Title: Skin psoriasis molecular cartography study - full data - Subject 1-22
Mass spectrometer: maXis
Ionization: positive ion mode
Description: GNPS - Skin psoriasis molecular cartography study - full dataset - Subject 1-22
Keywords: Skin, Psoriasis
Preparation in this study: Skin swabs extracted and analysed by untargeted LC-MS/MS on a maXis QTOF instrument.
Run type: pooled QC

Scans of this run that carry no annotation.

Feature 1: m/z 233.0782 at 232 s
MAJOR (>30%): m/z 233.0782
MODERATE (5-30%): m/z 215.1283 / 215.1609 / 217.1412
MINOR (<5%): m/z 95.0478 / 99.0789 / 116.0838 / 153.0887 / 209.0662 / 216.1032

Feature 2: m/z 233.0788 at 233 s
MAJOR (>30%): m/z 233.0791
MODERATE (5-30%): m/z 217.1109
MINOR (<5%): m/z 101.0621 / 114.9653 / 115.0759 / 137.1536 / 139.0719 / 166.1004 / 215.1235 / 217.1424

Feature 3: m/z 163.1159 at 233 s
MAJOR (>30%): m/z 163.1135
MODERATE (5-30%): m/z 105.0341 / 107.0495 / 117.0785 / 118.0761 / 127.0924 / 135.0814

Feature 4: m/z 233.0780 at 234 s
MAJOR (>30%): m/z 233.0783
MODERATE (5-30%): m/z 101.0658 / 173.0786 / 179.1079
MINOR (<5%): m/z 125.0294 / 155.0762 / 188.0630 / 197.0860 / 215.0710 / 217.1382

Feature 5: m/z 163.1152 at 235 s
MAJOR (>30%): m/z 163.1155
MODERATE (5-30%): m/z 118.0807 / 127.0707 / 131.0827 / 140.0563 / 145.1067 / 153.0656
MINOR (<5%): m/z 87.0397 / 105.0372 / 117.0687

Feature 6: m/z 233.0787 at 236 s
MAJOR (>30%): m/z 233.0776
MODERATE (5-30%): m/z 85.0707 / 107.0886 / 172.9572 / 181.1235 / 217.1070
MINOR (<5%): m/z 87.0437 / 99.0797 / 123.0443 / 188.9219

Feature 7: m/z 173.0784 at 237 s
MAJOR (>30%): m/z 173.0779
MODERATE (5-30%): m/z 87.0431 / 97.0654 / 115.0728 / 126.1001 / 137.0907 / 155.1060 / 157.1003
MINOR (<5%): m/z 154.0799

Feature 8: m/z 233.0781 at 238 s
MAJOR (>30%): m/z 233.0788
MODERATE (5-30%): m/z 99.0423 / 101.0561 / 217.1004 / 217.1338
MINOR (<5%): m/z 153.0908 / 157.0812 / 179.1447 / 199.1356 / 217.1713

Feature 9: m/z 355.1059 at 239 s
MAJOR (>30%): m/z 259.1180 / 305.0698
MODERATE (5-30%): m/z 186.0639 / 243.0825 / 244.0964 / 248.0360 / 257.1005 / 260.1180 / 306.0741 / 323.0872

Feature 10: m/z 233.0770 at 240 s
MAJOR (>30%): m/z 233.0777
MODERATE (5-30%): m/z 111.0439 / 117.0925 / 119.0804 / 125.0621 / 133.1092 / 217.1071 / 217.1422
MINOR (<5%): m/z 101.0641 / 215.0268

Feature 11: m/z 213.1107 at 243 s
MAJOR (>30%): m/z 213.1071
MODERATE (5-30%): m/z 95.0864 / 96.0891 / 123.0985 / 150.0621 / 152.0686 / 178.1257 / 195.0318 / 195.0649 / 197.0827

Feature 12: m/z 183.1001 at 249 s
MAJOR (>30%): m/z 183.0971
MODERATE (5-30%): m/z 95.0523 / 97.0681 / 99.0450 / 119.0885 / 125.0617 / 141.9570 / 147.1273 / 159.9681 / 165.0976

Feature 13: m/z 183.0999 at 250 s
MAJOR (>30%): m/z 183.0991
MODERATE (5-30%): m/z 95.0475 / 97.0571 / 99.0461 / 125.0599 / 127.0774 / 137.0963 / 165.0496 / 165.0908 / 165.1118

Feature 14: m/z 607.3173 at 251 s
MAJOR (>30%): m/z 278.1896
MODERATE (5-30%): m/z 233.1305 / 279.1947
MINOR (<5%): m/z 164.9128 / 179.0838 / 191.0841 / 205.0950 / 218.1105 / 280.1983 / 325.0529

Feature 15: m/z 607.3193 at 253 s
MAJOR (>30%): m/z 278.1915
MODERATE (5-30%): m/z 191.0852 / 233.1321 / 279.1931
MINOR (<5%): m/z 152.0632 / 179.0844 / 218.1158 / 233.1782 / 241.0367 / 337.1089

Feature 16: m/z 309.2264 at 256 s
MAJOR (>30%): m/z 117.0907
MODERATE (5-30%): m/z 101.0588 / 157.1191 / 175.1091 / 181.1241 / 233.0151 / 266.2084 / 273.1937 / 291.2051 / 307.1518

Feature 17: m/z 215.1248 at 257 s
MAJOR (>30%): m/z 215.1261
MODERATE (5-30%): m/z 105.0383 / 121.1022 / 134.1102 / 157.0820 / 158.0278
MINOR (<5%): m/z 97.0657 / 180.9387 / 181.1355 / 197.1138

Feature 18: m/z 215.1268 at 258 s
MAJOR (>30%): m/z 215.1254
MODERATE (5-30%): m/z 123.0794
MINOR (<5%): m/z 90.9741 / 105.0322 / 122.0698 / 144.9867 / 153.0905 / 183.0688 / 197.1165 / 199.0935

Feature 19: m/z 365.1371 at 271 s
MAJOR (>30%): m/z 349.2580 / 365.1359
MODERATE (5-30%): m/z 99.0831 / 157.1214 / 175.1327 / 215.1648 / 217.1357 / 262.1288 / 309.1362 / 350.2695

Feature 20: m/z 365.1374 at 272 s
MAJOR (>30%): m/z 365.1362
MODERATE (5-30%): m/z 157.1224 / 233.1786 / 349.2571 / 363.2121
MINOR (<5%): m/z 113.0605 / 235.1197 / 245.0677 / 347.0279 / 363.2872

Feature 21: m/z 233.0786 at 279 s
MAJOR (>30%): m/z 233.0786
MODERATE (5-30%): m/z 101.0603 / 217.1057
MINOR (<5%): m/z 99.0803 / 157.0977 / 176.0233 / 190.0070 / 194.9783 / 210.0267 / 215.2104

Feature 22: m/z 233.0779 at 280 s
MAJOR (>30%): m/z 233.0788
MODERATE (5-30%): m/z 217.1054
MINOR (<5%): m/z 85.0992 / 129.0542 / 139.0720 / 172.0770 / 179.1077 / 210.9862 / 214.9704 / 215.1278

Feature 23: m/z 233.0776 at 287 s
MAJOR (>30%): m/z 233.0811
MODERATE (5-30%): m/z 99.1095 / 158.1241 / 191.0157 / 193.0040 / 199.9930 / 215.0185 / 217.1031 / 225.0781 / 231.0150

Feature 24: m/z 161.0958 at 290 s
MAJOR (>30%): m/z 129.0714 / 131.0832 / 161.0937
MODERATE (5-30%): m/z 98.9759 / 102.9725 / 105.0368 / 125.0584 / 128.0645 / 128.9978 / 130.0839

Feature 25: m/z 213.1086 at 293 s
MAJOR (>30%): m/z 213.1077
MODERATE (5-30%): m/z 109.1017 / 137.0999 / 147.9455 / 150.0674 / 158.1092 / 181.1207 / 191.0184 / 192.0908 / 195.1017

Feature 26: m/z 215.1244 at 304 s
MAJOR (>30%): m/z 215.1252
MODERATE (5-30%): m/z 151.1109 / 199.1221
MINOR (<5%): m/z 97.0983 / 133.1044 / 154.1287 / 172.9800 / 182.0257 / 196.0929 / 199.0925

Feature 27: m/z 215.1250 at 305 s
MAJOR (>30%): m/z 215.1240
MODERATE (5-30%): m/z 123.0759 / 141.0534 / 153.0929 / 155.0674 / 181.1256 / 189.1371 / 192.9745 / 197.0210 / 197.1402

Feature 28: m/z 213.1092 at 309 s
MAJOR (>30%): m/z 213.1105
MODERATE (5-30%): m/z 93.0704 / 106.0391 / 123.0829 / 190.9694
MINOR (<5%): m/z 125.0621 / 150.0618 / 164.0464 / 195.1819 / 208.0614

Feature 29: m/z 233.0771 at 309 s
MAJOR (>30%): m/z 233.0768
MODERATE (5-30%): m/z 97.0650 / 151.1070 / 186.0483 / 187.0054 / 194.0701 / 196.0248 / 217.1084 / 218.1041 / 221.1349

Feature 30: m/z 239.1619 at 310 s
MAJOR (>30%): m/z 239.1602
MODERATE (5-30%): m/z 87.0447 / 105.0352 / 138.0827 / 157.0902 / 163.0716 / 197.0081 / 223.1143 / 223.1345
MINOR (<5%): m/z 204.1097
